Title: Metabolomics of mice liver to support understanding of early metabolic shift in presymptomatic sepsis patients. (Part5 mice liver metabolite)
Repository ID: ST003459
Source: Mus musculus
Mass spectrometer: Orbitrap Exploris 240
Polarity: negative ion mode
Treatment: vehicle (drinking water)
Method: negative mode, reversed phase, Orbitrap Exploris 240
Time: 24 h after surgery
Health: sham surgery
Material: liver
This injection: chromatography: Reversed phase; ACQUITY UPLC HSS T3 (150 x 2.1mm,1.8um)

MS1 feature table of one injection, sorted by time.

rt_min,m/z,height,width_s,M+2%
6.20,761.432,8.4e4,3,-
6.20,303.096,8.4e4,3,-
6.20,356.004,7.8e4,3,-
6.20,333.107,7.7e4,3,-
6.20,325.005,7.2e4,3,-
6.20,360.982,6.6e4,4,-
6.20,391.981,5.2e4,2,-
6.20,359.193,4.2e4,3,-
6.21,102.949,3.2e5,3,-
6.21,691.817,1.6e5,3,-
6.21,272.162,9.1e4,3,-
6.22,740.411,1.4e5,3,-
6.22,388.173,9.3e4,3,-
6.22,248.904,5.5e4,6,-
6.22,392.183,5.3e4,3,-
6.23,127.870,1.7e5,9,-
6.23,501.218,1.0e5,3,-
6.23,205.840,8.3e4,8,-
6.23,207.837,8.2e4,7,-
6.23,656.299,5.3e4,3,-
6.23,423.202,4.9e4,5,-
6.24,322.141,3.0e5,3,-
6.24,436.134,2.1e5,3,-
6.24,400.134,1.8e5,3,-
6.24,358.118,1.6e5,3,-
6.24,322.118,1.5e5,3,-
6.24,757.437,1.2e5,3,-
6.24,695.908,7.4e4,2,-
6.24,402.150,5.7e4,3,-
6.24,195.874,4.5e4,61,-
6.25,406.050,2.2e5,3,-
6.25,396.022,1.5e5,3,-
6.25,791.958,1.4e5,3,-
6.25,330.167,1.1e5,5,-
6.25,341.183,1.1e5,3,-
6.25,315.096,8.4e4,3,-
6.25,375.121,7.8e4,3,-
6.25,385.993,7.7e4,3,-
6.25,275.104,7.4e4,3,-
6.25,392.031,5.9e4,3,-
6.25,398.018,5.9e4,3,-
6.26,444.197,2.2e5,3,-
6.26,366.180,1.7e5,3,-
6.26,635.342,1.7e5,3,-
6.26,480.189,1.5e5,3,-
6.26,706.390,1.5e5,3,-
6.26,407.157,1.3e5,3,-
6.26,713.351,9.7e4,3,-
6.26,309.109,8.9e4,3,-
6.26,368.177,5.9e4,3,-
6.27,354.090,3.3e5,3,-
6.27,381.109,1.9e5,3,-
6.27,286.087,1.4e5,3,-
6.27,356.086,1.2e5,2,-
6.27,759.891,9.1e4,3,-
6.27,417.229,6.6e4,3,-
6.27,323.125,4.9e4,3,-
6.28,599.228,1.3e5,2,-
6.28,245.013,1.2e5,3,-
6.28,360.178,4.8e4,7,-
6.30,273.146,3.4e5,3,-
6.30,302.172,3.3e5,3,-
6.30,748.359,2.7e5,3,-
6.30,338.149,2.3e5,3,-
6.30,311.943,1.9e5,3,-
6.30,301.914,8.1e4,3,-
6.30,340.146,7.2e4,3,-
6.30,303.912,4.7e4,11,-
6.30,358.198,4.4e4,2,-
6.31,300.193,2.8e5,4,-
6.31,414.186,1.4e5,3,-
6.31,778.928,9.6e4,3,-
6.31,158.082,6.4e4,3,-
6.31,903.516,6.3e4,3,-
6.31,725.395,5.2e4,3,-
6.31,542.245,5.2e4,3,-
6.32,343.148,3.3e5,3,-
6.32,297.143,3.1e5,3,-
6.32,355.028,2.6e5,3,-
6.32,530.357,2.4e5,3,-
6.32,356.018,2.3e5,3,-
6.32,328.073,2.1e5,3,-
6.32,671.385,2.1e5,3,-
6.32,372.083,1.7e5,3,-
6.32,346.198,1.6e5,3,-
6.32,475.011,1.6e5,3,-
6.32,331.081,1.4e5,3,-
6.32,365.131,1.4e5,3,-
6.32,357.025,1.4e5,3,-
6.32,345.125,1.3e5,3,-
6.32,397.068,1.2e5,3,-
6.32,387.056,1.2e5,3,-
6.32,336.170,1.2e5,3,-
6.32,498.341,1.2e5,3,-
6.32,220.065,1.1e5,2,-
6.32,442.066,1.0e5,3,-
6.32,318.044,9.2e4,3,-
6.32,378.035,8.5e4,3,-
6.32,370.084,8.0e4,3,-
6.32,314.134,7.4e4,3,-
